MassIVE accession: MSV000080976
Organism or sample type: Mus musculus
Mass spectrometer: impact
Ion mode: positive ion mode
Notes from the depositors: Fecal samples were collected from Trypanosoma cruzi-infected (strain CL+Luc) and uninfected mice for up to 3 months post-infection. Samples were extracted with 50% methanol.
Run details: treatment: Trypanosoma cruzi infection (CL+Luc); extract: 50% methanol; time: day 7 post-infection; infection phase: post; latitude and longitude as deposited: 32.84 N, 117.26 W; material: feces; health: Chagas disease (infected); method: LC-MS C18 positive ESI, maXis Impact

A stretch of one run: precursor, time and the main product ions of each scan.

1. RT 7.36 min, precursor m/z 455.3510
	pk 95.0918 25
	pk 105.0741 15
	pk 107.0906 17
	pk 109.1067 26
	pk 115.0409 100
	pk 119.0913 15
	pk 121.1059 27
	pk 133.1054 27
	pk 135.1214 25
	pk 143.0883 11
	pk 145.1024 17
	pk 147.1219 16
	pk 148.1264 9
	pk 149.1001 14
	pk 149.1369 11
	pk 151.0805 18
	pk 159.1165 10
	pk 161.1370 10
	pk 163.1518 12
	pk 165.0959 22
	pk 173.1384 12
	pk 175.1507 16
	pk 187.1526 10
	pk 197.1331 10
	pk 201.1697 12
	pk 205.1238 17
	pk 213.1660 9
	pk 236.1678 8
	pk 289.2296 9
	pk 363.2868 14
	pk 453.2712 10

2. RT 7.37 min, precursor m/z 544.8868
	pk 87.0498 32
	pk 99.0841 47
	pk 103.0437 62
	pk 115.0807 32
	pk 117.0961 100
	pk 121.1058 15
	pk 131.0755 15
	pk 157.1270 62
	pk 161.0866 32
	pk 175.1373 73
	pk 215.1716 14
	pk 216.1060 14
	pk 233.1843 31
	pk 236.0764 72
	pk 294.1172 35
	pk 313.2011 31
	pk 317.1593 19
	pk 322.1020 13
	pk 375.2034 59
	pk 376.2034 23
	pk 389.2501 22
	pk 433.2422 52
	pk 447.2899 13
	pk 487.2790 25
	pk 488.3272 15
	pk 491.2833 32
	pk 505.3207 13
	pk 518.3372 28
	pk 518.8472 22
	pk 519.3415 13
	pk 523.3318 13
	pk 543.3685 50

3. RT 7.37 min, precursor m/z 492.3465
	pk 98.9882 8
	pk 107.0911 10
	pk 119.0935 9
	pk 121.1043 9
	pk 123.1200 10
	pk 131.0749 100
	pk 133.1044 9
	pk 155.0149 15
	pk 165.0969 27
	pk 175.1388 9
	pk 201.1694 7
	pk 205.1223 11
	pk 327.1832 12
	pk 331.2191 10
	pk 345.1895 11
	pk 389.2625 10
	pk 403.2339 9
	pk 449.3110 9
	pk 461.2752 8
	pk 490.3239 8

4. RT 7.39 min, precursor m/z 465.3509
	pk 95.0914 34
	pk 109.1063 13
	pk 119.0892 15
	pk 121.1049 26
	pk 135.1198 17
	pk 137.1028 12
	pk 137.1382 12
	pk 147.1224 17
	pk 149.0998 75
	pk 149.1350 21
	pk 150.1036 12
	pk 151.0789 40
	pk 151.1136 14
	pk 161.1370 12
	pk 163.1546 17
	pk 165.0593 17
	pk 165.0964 100
	pk 174.1040 11
	pk 175.1115 17
	pk 189.1297 31
	pk 201.1690 14
	pk 205.1244 14
	pk 294.3192 15
	pk 313.2165 11
	pk 381.2785 27
	pk 382.2805 10
	pk 427.3539 32
	pk 463.2751 16
	pk 463.3108 12

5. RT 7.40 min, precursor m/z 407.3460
	pk 95.0903 5
	pk 105.0769 6
	pk 107.0904 7
	pk 109.1065 7
	pk 119.0913 9
	pk 121.1057 7
	pk 123.0492 11
	pk 133.1053 10
	pk 135.1215 10
	pk 147.1213 14
	pk 148.1244 5
	pk 149.0657 8
	pk 149.1005 100
	pk 149.1369 6
	pk 150.1042 12
	pk 159.1214 5
	pk 161.1370 10
	pk 163.0799 11
	pk 163.1549 6
	pk 175.1190 6
	pk 177.1676 4
	pk 187.1195 5
	pk 189.1311 31
	pk 189.1675 5
	pk 190.1353 5
	pk 201.1299 8
	pk 203.1467 11
	pk 203.1830 7
	pk 245.2320 5
	pk 387.2804 5

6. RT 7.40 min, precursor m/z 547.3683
	pk 86.1043 9
	pk 87.0475 5
	pk 103.0424 12
	pk 104.1100 18
	pk 117.0959 20
	pk 118.0975 5
	pk 131.0761 6
	pk 147.1191 7
	pk 157.1124 5
	pk 175.1397 10
	pk 184.0769 100
	pk 236.0759 24
	pk 313.2048 7
	pk 331.2143 5
	pk 367.3227 5
	pk 375.2037 5
	pk 433.2431 13
	pk 487.2843 13
	pk 491.2826 13
	pk 492.2951 5
	pk 518.3453 8
	pk 519.3431 9
	pk 523.3248 8
	pk 532.3915 5
	pk 544.3610 9
	pk 545.3553 10

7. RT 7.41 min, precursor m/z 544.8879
	pk 95.0893 22
	pk 103.0451 29
	pk 109.1076 19
	pk 117.0962 53
	pk 131.0728 33
	pk 161.1357 16
	pk 165.0930 14
	pk 175.1372 28
	pk 233.1834 18
	pk 236.0792 45
	pk 313.1971 18
	pk 317.1606 30
	pk 375.2007 20
	pk 379.2777 14
	pk 389.2486 15
	pk 433.2408 31
	pk 434.2412 16
	pk 487.2826 15
	pk 488.3336 15
	pk 491.2865 37
	pk 519.3372 19
	pk 523.3389 15
	pk 542.3157 25
	pk 543.3672 100

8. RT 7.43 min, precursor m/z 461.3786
	pk 95.0916 6
	pk 109.1068 6
	pk 121.1057 6
	pk 123.1204 7
	pk 149.1010 11
	pk 149.1365 9
	pk 151.0788 7
	pk 159.1189 4
	pk 161.1353 5
	pk 163.1158 6
	pk 165.0947 100
	pk 166.0998 8
	pk 177.0934 9
	pk 189.1309 6
	pk 191.1092 8
	pk 205.1275 11

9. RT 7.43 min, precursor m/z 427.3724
	pk 137.1008 7
	pk 149.1006 21
	pk 151.0794 4
	pk 165.0955 100
	pk 166.0986 9
	pk 189.1334 5
	pk 205.1280 5

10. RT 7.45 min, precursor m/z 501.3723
	pk 87.0493 9
	pk 117.0592 7
	pk 117.0962 11
	pk 131.0750 11
	pk 157.1257 11
	pk 164.0419 7
	pk 166.0949 6
	pk 337.2661 7
	pk 467.3188 7
	pk 483.3445 7
	pk 498.3221 7
	pk 498.3699 16
	pk 499.2569 9
	pk 499.3351 30
	pk 499.3770 100

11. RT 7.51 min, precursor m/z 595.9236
	pk 87.0487 18
	pk 99.0860 19
	pk 103.0435 18
	pk 103.0813 15
	pk 108.0903 16
	pk 115.0773 14
	pk 117.0959 100
	pk 118.0992 12
	pk 131.0754 58
	pk 151.0779 18
	pk 157.1104 12
	pk 157.1254 23
	pk 163.1000 15
	pk 175.1358 72
	pk 205.1108 12
	pk 233.1783 41
	pk 291.2216 15
	pk 303.1455 12
	pk 313.1995 16
	pk 331.2142 16
	pk 337.2551 12
	pk 419.2254 22
	pk 457.3283 13
	pk 462.2735 13
	pk 463.2708 14
	pk 477.2737 14
	pk 535.3151 11
	pk 562.3704 39
	pk 562.8757 14
	pk 563.3804 14
	pk 569.3764 16
	pk 593.3543 15
	pk 594.2822 17

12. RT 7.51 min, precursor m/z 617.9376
	pk 81.0376 10
	pk 87.0498 19
	pk 99.0868 13
	pk 103.0436 33
	pk 115.0807 18
	pk 117.0960 100
	pk 118.0996 7
	pk 131.0726 20
	pk 133.0907 10
	pk 163.1004 11
	pk 175.1369 70
	pk 233.1789 25
	pk 313.2046 15
	pk 321.2397 18
	pk 347.1684 17
	pk 405.2107 12
	pk 429.2928 7
	pk 463.2498 10
	pk 475.9931 7
	pk 521.2950 18
	pk 540.0134 20
	pk 579.3369 12
	pk 584.3820 16
	pk 591.3947 18
	pk 591.8999 10
	pk 614.4083 13
	pk 614.9034 9
	pk 615.4037 18
	pk 616.3945 10

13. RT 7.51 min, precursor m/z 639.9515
	pk 87.0501 18
	pk 89.0655 11
	pk 99.0861 29
	pk 103.0447 23
	pk 108.0899 13
	pk 115.0793 27
	pk 117.0947 97
	pk 118.0966 12
	pk 131.0740 22
	pk 147.0706 14
	pk 157.1086 30
	pk 157.1270 27
	pk 165.0954 53
	pk 175.1370 100
	pk 207.1265 14
	pk 233.1812 53
	pk 235.1246 12
	pk 253.1325 12
	pk 279.2349 13
	pk 291.2196 13
	pk 313.2017 20
	pk 333.1556 22
	pk 389.2636 12
	pk 391.2019 19
	pk 449.2372 19
	pk 487.3358 13
	pk 507.2810 24
	pk 565.3212 14
	pk 566.3260 17
	pk 606.3926 22
	pk 606.9013 16
	pk 613.4095 28
	pk 623.3590 21
	pk 636.4208 46
	pk 636.9301 19
	pk 637.3917 11

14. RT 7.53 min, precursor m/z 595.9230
	pk 87.0512 32
	pk 99.0856 23
	pk 103.0434 40
	pk 108.0913 16
	pk 115.0800 21
	pk 117.0958 100
	pk 118.1004 11
	pk 131.0746 15
	pk 147.0679 10
	pk 157.1237 23
	pk 175.0565 13
	pk 175.1362 80
	pk 186.1283 11
	pk 205.1115 16
	pk 230.1224 10
	pk 233.1798 35
	pk 313.2012 15
	pk 331.2201 10
	pk 361.1873 30
	pk 371.2436 17
	pk 389.2518 16
	pk 419.2271 20
	pk 429.2845 14
	pk 447.2993 10
	pk 457.3272 15
	pk 462.2678 13
	pk 477.2685 19
	pk 535.3126 28
	pk 536.3202 12
	pk 562.3686 16
	pk 569.3816 28
	pk 593.3489 22
	pk 594.3538 14

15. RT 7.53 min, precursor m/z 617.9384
	pk 99.0852 23
	pk 103.0432 28
	pk 108.0910 11
	pk 115.0802 11
	pk 117.0958 100
	pk 131.0748 20
	pk 133.0931 12
	pk 157.1067 17
	pk 157.1243 16
	pk 165.0928 13
	pk 175.1368 75
	pk 186.1273 14
	pk 191.0952 13
	pk 233.1788 23
	pk 289.1292 18
	pk 313.2001 19
	pk 321.2430 28
	pk 331.2126 13
	pk 347.1694 25
	pk 371.2454 12
	pk 389.2518 17
	pk 405.2142 26
	pk 447.2943 10
	pk 463.2525 18
	pk 521.2896 16
	pk 540.0049 30
	pk 579.3330 28
	pk 584.3903 11
	pk 591.3944 18
	pk 591.8962 13
	pk 614.4161 16
	pk 614.9048 13
	pk 615.3943 10
	pk 615.4219 14
	pk 616.3386 21

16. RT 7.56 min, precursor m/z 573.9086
	pk 81.0363 24
	pk 87.0504 22
	pk 99.0851 43
	pk 103.0432 58
	pk 108.0925 24
	pk 115.0801 26
	pk 117.0960 100
	pk 131.0736 20
	pk 157.1069 14
	pk 157.1278 38
	pk 161.0840 30
	pk 175.1361 56
	pk 233.1753 39
	pk 255.1560 18
	pk 276.0703 17
	pk 291.2236 13
	pk 294.1129 24
	pk 313.1997 15
	pk 317.1583 28
	pk 375.2005 27
	pk 389.2495 17
	pk 429.2866 12
	pk 433.2438 48
	pk 447.2892 12
	pk 491.2821 24
	pk 492.2877 16
	pk 540.3533 12
	pk 545.3621 14
	pk 547.3671 25
	pk 547.8680 24
	pk 549.3225 31
	pk 571.3483 11
	pk 571.3951 11
	pk 572.3930 13

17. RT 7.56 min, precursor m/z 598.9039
	pk 81.0362 16
	pk 87.0504 23
	pk 99.0861 31
	pk 103.0432 63
	pk 115.0841 16
	pk 117.0954 100
	pk 147.0687 23
	pk 157.1072 21
	pk 157.1269 20
	pk 175.1376 66
	pk 233.1775 38
	pk 255.1585 22
	pk 303.1452 32
	pk 313.2003 45
	pk 314.2066 18
	pk 331.2107 39
	pk 361.1854 67
	pk 362.1975 16
	pk 371.2378 27
	pk 389.2498 30
	pk 403.3631 20
	pk 419.2220 65
	pk 420.2228 17
	pk 447.2953 18
	pk 462.2680 21
	pk 463.2679 26
	pk 477.2722 56
	pk 535.3087 49
	pk 569.3807 35
	pk 569.8775 21
	pk 593.3484 76
	pk 594.3501 17
	pk 597.3803 20

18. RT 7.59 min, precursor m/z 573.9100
	pk 79.0701 29
	pk 87.0480 43
	pk 99.0842 27
	pk 103.0418 68
	pk 108.0904 30
	pk 115.0796 49
	pk 117.0952 96
	pk 119.0733 22
	pk 143.0736 20
	pk 151.1506 25
	pk 157.1083 32
	pk 161.0857 26
	pk 175.1366 100
	pk 184.0740 28
	pk 219.1312 26
	pk 233.1798 43
	pk 276.0688 35
	pk 313.2034 32
	pk 314.2028 23
	pk 317.1619 31
	pk 371.2403 28
	pk 375.1976 66
	pk 389.2499 60
	pk 429.2831 22
	pk 433.2390 48
	pk 447.2942 32
	pk 491.2862 78
	pk 505.3300 30
	pk 540.3595 25
	pk 547.3326 21
	pk 547.3687 41
	pk 547.8615 30
	pk 549.3253 37
	pk 571.3717 45

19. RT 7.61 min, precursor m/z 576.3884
	pk 99.0846 38
	pk 103.0437 61
	pk 109.1051 55
	pk 115.0815 40
	pk 117.0945 71
	pk 119.0882 36
	pk 175.1370 90
	pk 233.1805 39
	pk 255.1606 42
	pk 375.1969 100
	pk 376.2038 46
	pk 389.3451 38
	pk 491.2925 46
	pk 540.3484 41
	pk 547.3599 40
	pk 549.3349 39
	pk 573.3754 55
	pk 573.4156 55

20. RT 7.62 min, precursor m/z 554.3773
	pk 115.0820 36
	pk 117.0576 43
	pk 117.0962 100
	pk 121.1053 34
	pk 131.0750 35
	pk 157.1109 42
	pk 175.1371 99
	pk 292.2254 32
	pk 313.2040 44
	pk 313.2758 37
	pk 331.1698 32
	pk 371.2505 39
	pk 389.2132 44
	pk 447.2679 47
	pk 505.3007 63
	pk 525.3536 60
	pk 525.8524 82

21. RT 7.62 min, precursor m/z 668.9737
	pk 81.0362 7
	pk 87.0494 7
	pk 89.0649 8
	pk 99.0851 9
	pk 103.0791 19
	pk 115.0767 7
	pk 117.0966 21
	pk 131.0747 100
	pk 133.0911 7
	pk 175.1374 16
	pk 189.1180 14
	pk 193.1146 5
	pk 233.1775 6
	pk 403.2346 6
	pk 635.4177 37
	pk 635.9219 25
	pk 636.4239 9
	pk 636.9262 6
	pk 665.4242 14
	pk 665.4696 8
	pk 665.9210 7
	pk 666.4003 5
	pk 667.4101 16

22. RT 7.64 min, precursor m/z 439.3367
	pk 83.0903 7
	pk 93.0725 9
	pk 105.0742 11
	pk 107.0898 13
	pk 109.1067 20
	pk 119.0892 12
	pk 121.1057 17
	pk 123.0498 22
	pk 123.1217 10
	pk 133.1060 17
	pk 135.1215 31
	pk 145.1031 8
	pk 146.1134 6
	pk 147.1219 31
	pk 149.1004 6
	pk 159.1204 12
	pk 161.1352 14
	pk 163.0792 6
	pk 163.1484 6
	pk 165.0955 100
	pk 166.0974 15
	pk 175.1523 14
	pk 177.0946 8
	pk 187.1150 6
	pk 187.1506 8
	pk 191.1110 9
	pk 192.1178 7
	pk 201.1637 7
	pk 203.1837 17
	pk 205.1243 31
	pk 206.1353 7
	pk 217.1994 8
	pk 231.1411 8
	pk 419.3537 7
	pk 421.2991 7
	pk 422.3187 6

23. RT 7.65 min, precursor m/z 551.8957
	pk 59.0574 34
	pk 109.1080 43
	pk 117.0589 62
	pk 117.0929 100
	pk 131.0746 29
	pk 133.0882 37
	pk 157.1065 36
	pk 157.1259 56
	pk 175.1013 34
	pk 175.1360 93
	pk 197.0860 32
	pk 255.1584 29
	pk 313.1992 32
	pk 331.1763 51
	pk 371.2253 33
	pk 389.2112 40
	pk 447.2575 62
	pk 447.3070 28
	pk 505.3013 75
	pk 525.3564 74

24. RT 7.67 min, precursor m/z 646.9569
	pk 87.0477 9
	pk 99.0852 11
	pk 103.0427 16
	pk 103.0803 12
	pk 117.0949 57
	pk 131.0756 100
	pk 133.0951 9
	pk 157.1035 9
	pk 175.1380 52
	pk 233.1782 19
	pk 255.1572 9
	pk 279.2357 11
	pk 327.1846 10
	pk 389.2534 9
	pk 405.2095 12
	pk 613.4066 35
	pk 613.9136 16
	pk 643.4628 15
	pk 644.4583 10
	pk 645.4013 18

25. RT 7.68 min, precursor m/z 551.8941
	pk 117.0576 41
	pk 117.0971 100
	pk 175.1389 30
	pk 313.2027 31
	pk 331.1851 34
	pk 389.2200 34
	pk 447.2574 53
	pk 505.3000 43
	pk 525.3595 47
	pk 549.3488 29

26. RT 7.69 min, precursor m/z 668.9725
	pk 87.0488 8
	pk 99.0852 17
	pk 101.1008 10
	pk 103.0432 20
	pk 103.0821 8
	pk 108.0908 9
	pk 115.0817 16
	pk 117.0956 100
	pk 131.0724 11
	pk 133.0894 8
	pk 137.1100 15
	pk 157.1095 9
	pk 157.1278 17
	pk 175.1378 99
	pk 177.1157 9
	pk 186.1333 12
	pk 187.1143 14
	pk 207.1281 8
	pk 233.1777 29
	pk 291.2195 8
	pk 313.2007 13
	pk 389.2500 10
	pk 391.1979 18
	pk 449.2336 11
	pk 507.2877 17
	pk 565.3198 16
	pk 621.4192 11
	pk 623.3773 12
	pk 642.4272 15
	pk 642.9334 13
	pk 643.4288 9
	pk 665.4399 23
	pk 667.4557 11

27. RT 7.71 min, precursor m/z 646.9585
	pk 87.0504 12
	pk 99.0866 16
	pk 103.0438 21
	pk 108.0922 16
	pk 115.0814 19
	pk 117.0960 100
	pk 131.0745 26
	pk 133.0920 10
	pk 157.1071 9
	pk 157.1258 34
	pk 175.1361 56
	pk 176.1387 11
	pk 186.1281 13
	pk 233.1781 25
	pk 279.2351 13
	pk 291.2210 14
	pk 313.2024 19
	pk 331.2127 12
	pk 347.1631 12
	pk 371.2441 12
	pk 405.2161 11
	pk 488.3330 8
	pk 579.3400 14
	pk 613.4034 12
	pk 620.4106 11
	pk 637.3792 10
	pk 643.4280 14
	pk 644.4673 15
	pk 645.3781 16
	pk 645.4200 19

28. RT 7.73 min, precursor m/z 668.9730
	pk 87.0468 6
	pk 103.0421 7
	pk 115.0816 7
	pk 117.0954 29
	pk 131.0756 5
	pk 157.1076 6
	pk 157.1263 8
	pk 175.1368 20
	pk 177.1162 5
	pk 186.1269 6
	pk 233.1777 10
	pk 235.1254 5
	pk 313.2003 5
	pk 348.2900 100
	pk 349.2950 4
	pk 389.2563 7
	pk 391.1953 5
	pk 447.2939 4
	pk 565.3210 7
	pk 623.3647 5
	pk 642.4240 5
	pk 665.4430 13
	pk 665.9332 5

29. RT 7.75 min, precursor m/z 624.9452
	pk 87.0498 4
	pk 99.0856 8
	pk 103.0446 12
	pk 115.0808 4
	pk 117.0960 27
	pk 147.0687 4
	pk 157.1251 6
	pk 175.1374 13
	pk 233.1778 7
	pk 361.1874 5
	pk 419.2255 5
	pk 477.2683 7
	pk 477.9975 4
	pk 535.3101 4
	pk 540.0048 7
	pk 593.3556 6
	pk 598.4009 6
	pk 622.0283 100
	pk 623.0311 14

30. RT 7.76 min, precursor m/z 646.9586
	pk 87.0499 19
	pk 99.0857 26
	pk 103.0430 38
	pk 108.0902 23
	pk 115.0805 23
	pk 117.0951 100
	pk 131.0750 19
	pk 133.0894 12
	pk 157.1104 19
	pk 157.1238 20
	pk 163.0996 23
	pk 165.0926 17
	pk 175.1366 72
	pk 186.1296 16
	pk 191.0940 15
	pk 233.1777 34
	pk 249.1359 17
	pk 313.1987 23
	pk 331.2095 15
	pk 347.1673 30
	pk 371.2477 20
	pk 389.2534 29
	pk 405.2093 23
	pk 447.2961 13
	pk 463.2534 26
	pk 464.2560 15
	pk 471.3872 28
	pk 521.2954 27
	pk 579.3362 34
	pk 620.4174 16
	pk 620.9143 15
	pk 637.3751 47
	pk 643.4327 31
	pk 643.9308 16
	pk 644.4442 14
	pk 645.3915 12
